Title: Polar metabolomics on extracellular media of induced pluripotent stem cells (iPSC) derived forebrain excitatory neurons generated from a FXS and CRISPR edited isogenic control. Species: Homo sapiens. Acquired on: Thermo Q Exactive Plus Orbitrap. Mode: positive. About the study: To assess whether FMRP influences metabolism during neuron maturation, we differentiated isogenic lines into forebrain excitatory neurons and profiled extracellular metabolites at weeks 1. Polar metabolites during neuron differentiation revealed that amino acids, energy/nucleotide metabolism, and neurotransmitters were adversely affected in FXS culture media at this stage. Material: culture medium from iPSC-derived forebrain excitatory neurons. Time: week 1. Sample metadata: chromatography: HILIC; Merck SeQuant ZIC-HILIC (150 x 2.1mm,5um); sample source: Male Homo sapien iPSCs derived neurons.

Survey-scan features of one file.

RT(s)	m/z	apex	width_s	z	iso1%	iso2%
726	116.002	3.0e4	81	-	-	-
726	118.074	2.7e4	15	-	-	-
726	365.105	2.4e4	20	-	-	-
726	103.055	2.3e4	13	-	-	-
726	188.941	2.0e4	22	-	-	-
726	184.133	2.0e4	30	-	-	-
727	219.989	3.1e4	68	-	-	-
727	190.134	2.3e4	17	-	-	-
727	75.103	2.2e4	25	-	-	-
727	234.149	2.2e4	15	-	-	-
727	181.097	2.0e4	9	-	-	-
727	187.108	1.8e4	19	-	-	-
729	220.919	4.6e4	76	-	-	-
729	290.034	2.6e4	60	-	-	-
729	97.085	2.0e4	26	-	-	-
729	582.273	1.7e4	17	-	-	-
730	71.069	3.0e4	46	-	-	-
730	107.071	2.9e4	29	-	-	-
730	148.087	2.2e4	26	-	-	-
731	274.057	3.1e4	26	-	-	-
731	143.011	2.7e4	28	-	-	-
731	94.046	2.5e4	26	-	-	-
731	358.233	2.3e4	32	-	-	-
731	194.129	1.6e4	15	-	-	-
733	155.154	7.6e4	9	-	-	-
733	221.074	3.5e4	105	-	-	-
733	200.041	2.7e4	10	-	-	-
733	211.200	2.4e4	57	-	-	-
733	304.937	1.9e4	12	-	-	-
733	150.103	1.9e4	15	-	-	-
734	195.974	7.8e4	79	-	-	-
734	257.930	2.8e4	26	-	-	-
734	326.280	1.9e4	13	-	-	-
736	197.008	8.3e4	80	-	-	-
736	260.912	4.3e4	67	-	-	-
736	324.217	3.1e4	71	-	-	-
736	238.144	2.8e4	13	-	-	-
736	88.079	2.6e4	23	-	-	-
736	168.065	1.7e4	16	-	-	-
737	252.144	3.5e4	134	-	-	-
737	236.897	3.4e4	71	-	-	-
737	429.279	3.1e4	62	-	-	-
737	280.162	3.0e4	76	-	-	-
737	176.092	2.6e4	15	-	-	-
737	209.033	2.0e4	7	-	-	-
739	95.061	4.3e5	62	-	-	-
739	286.237	2.5e4	60	-	-	-
739	142.098	2.4e4	15	-	-	-
739	126.128	1.9e4	19	-	-	-
739	224.134	1.8e4	17	-	-	-
740	220.040	3.9e4	80	-	-	-
740	120.092	3.0e4	12	-	-	-
740	204.066	2.5e4	16	-	-	-
742	118.082	9.1e4	45	-	-	-
742	212.033	3.5e4	77	-	-	-
745	100.025	3.8e4	41	-	-	-
745	185.128	2.3e4	14	-	-	-
745	291.068	2.2e4	10	-	-	-
745	140.997	2.0e4	20	-	-	-
746	235.137	3.7e4	16	-	-	-
746	331.016	3.2e4	33	-	-	-
746	240.171	2.3e4	17	-	-	-
747	198.112	2.0e5	27	-	-	-
747	111.044	3.6e4	17	-	-	-
747	684.202	2.3e4	10	-	-	-
749	273.142	1.1e5	19	-	-	-
749	216.123	4.9e4	33	-	-	-
749	265.045	3.9e4	32	-	-	-
749	189.123	2.5e4	29	-	-	-
749	118.069	2.3e4	20	-	-	-
749	105.074	2.2e4	20	-	-	-
750	582.273	6.0e4	27	-	-	-
750	197.128	3.8e4	33	-	-	-
750	257.148	3.7e4	22	-	-	-
750	216.066	3.4e4	48	-	-	-
750	113.060	2.7e4	32	-	-	-
750	137.082	2.6e4	26	-	-	-
750	297.041	2.6e4	17	-	-	-
750	224.134	2.2e4	19	-	-	-
752	234.134	2.5e5	20	-	-	-
752	209.075	1.8e5	38	-	-	-
752	252.157	5.0e4	25	-	-	-
752	208.170	3.8e4	77	-	-	-
752	445.165	3.1e4	22	-	-	-
752	232.040	3.0e4	10	-	-	-
752	105.954	3.0e4	14	-	-	-
752	398.265	2.7e4	61	-	-	-
753	250.051	4.0e5	26	-	-	-
753	215.139	1.9e5	19	-	-	-
753	212.084	7.6e4	51	-	-	-
753	212.105	7.5e4	26	-	-	-
753	147.106	7.1e4	12	-	-	-
753	266.079	6.7e4	30	-	-	-
753	600.283	6.1e4	29	-	-	-
753	96.064	3.9e4	32	-	-	-
753	402.164	3.9e4	20	-	-	-
753	162.076	3.0e4	25	-	-	-
753	244.059	2.5e4	16	-	-	-
753	153.066	2.4e4	22	-	-	-
755	263.146	1.3e5	39	-	-	-
755	156.042	1.1e5	96	-	-	-
755	228.119	3.7e4	25	-	-	-
756	153.133	2.6e5	19	-	-	-
756	112.076	1.1e5	23	-	-	-
756	353.147	9.0e4	20	-	-	-
756	365.105	5.5e4	30	-	-	-
756	267.059	4.9e4	29	-	-	-
756	210.076	4.3e4	19	-	-	-
756	162.097	3.1e4	25	-	-	-
756	340.267	2.9e4	26	-	-	-
756	158.137	2.6e4	30	-	-	-
756	457.128	2.5e4	13	-	-	-
756	227.102	2.4e4	116	-	-	-
756	147.170	2.2e4	9	-	-	-
756	183.113	2.2e4	17	-	-	-
758	169.095	3.8e5	17	-	-	-
758	96.081	2.8e5	168	-	-	-
758	70.066	2.7e5	7	-	-	-
758	315.188	2.1e5	16	1	18	-
758	210.109	1.9e5	25	-	-	-
758	136.106	1.9e5	19	1	13	-
758	226.086	1.8e5	29	-	-	-
758	337.169	1.5e5	19	1	29	-
758	331.165	1.3e5	19	-	-	-
758	214.099	1.0e5	26	-	-	-
758	267.113	8.7e4	27	-	-	-
758	477.271	5.3e4	12	-	-	-
758	236.073	4.9e4	26	-	-	-
758	215.094	4.8e4	33	-	-	-
758	521.234	4.5e4	10	-	-	-
758	499.253	4.4e4	13	-	-	-
758	527.252	3.9e4	12	-	-	-
758	464.243	3.8e4	17	-	-	-
758	159.100	3.2e4	122	-	-	-
758	364.221	3.1e4	7	-	-	-
758	85.078	2.8e4	13	-	-	-
758	199.185	2.7e4	19	-	-	-
759	359.164	1.3e5	19	-	-	-
759	212.106	1.0e5	17	-	-	-
759	225.052	1.0e5	35	-	-	-
759	251.135	9.6e4	25	-	-	-
759	101.108	9.2e4	29	-	-	-
759	311.035	5.1e4	22	-	-	-
759	289.041	3.7e4	32	-	-	-
759	212.081	3.6e4	14	-	-	-
759	149.013	3.5e4	64	-	-	-
759	211.200	3.4e4	12	-	-	-
759	283.043	3.2e4	35	-	-	-
759	399.157	2.8e4	19	-	-	-
760	89.098	9.8e4	17	-	-	-
760	423.183	9.5e4	19	-	-	-
760	82.066	5.3e4	35	-	-	-
760	435.146	4.4e4	17	-	-	-
760	413.164	4.2e4	17	-	-	-
760	252.048	3.3e4	26	-	-	-
760	202.108	3.1e4	93	-	-	-
760	134.081	2.4e4	29	-	-	-
762	213.094	6.1e4	32	-	-	-
762	505.257	4.7e4	14	-	-	-
762	220.040	4.4e4	13	-	-	-
762	317.185	4.0e4	12	-	-	-
762	340.190	2.6e4	13	-	-	-
762	368.221	2.5e4	10	-	-	-
763	131.086	4.2e5	20	1	10	-
763	137.071	1.6e5	30	-	-	-
763	147.120	8.7e4	4	-	-	-
763	265.139	8.4e4	27	-	-	-
763	360.196	5.6e4	19	-	-	-
763	244.097	4.7e4	27	-	-	-
763	147.065	2.8e4	42	-	-	-
765	70.066	2.7e5	12	-	-	-
765	102.128	2.0e5	378	-	-	-
765	377.162	5.2e4	25	-	-	-
765	393.139	4.1e4	19	-	-	-
765	211.072	3.6e4	32	-	-	-
765	280.162	2.8e4	9	-	-	-
765	211.109	2.8e4	13	-	-	-
765	184.133	2.8e4	16	-	-	-
765	97.085	2.1e4	10	-	-	-
765	140.997	2.0e4	7	-	-	-
766	249.067	9.4e4	36	-	-	-
766	284.077	4.5e4	30	-	-	-
766	267.065	3.6e4	13	-	-	-
766	156.150	3.1e4	55	-	-	-
766	349.138	2.9e4	13	-	-	-
766	315.039	2.8e4	16	-	-	-
766	232.169	2.6e4	22	-	-	-
766	232.040	2.4e4	13	-	-	-
766	185.128	2.3e4	9	-	-	-
768	147.984	5.1e4	114	-	-	-
768	251.054	3.1e4	25	-	-	-
768	167.090	2.9e4	35	-	-	-
768	326.280	2.6e4	14	-	-	-
768	183.168	2.2e4	14	-	-	-
769	231.069	1.1e5	36	-	-	-
769	291.024	3.4e4	38	-	-	-
769	116.062	3.3e4	140	-	-	-
769	77.071	2.8e4	22	-	-	-
769	220.925	2.1e4	7	-	-	-
771	99.092	8.2e4	52	-	-	-
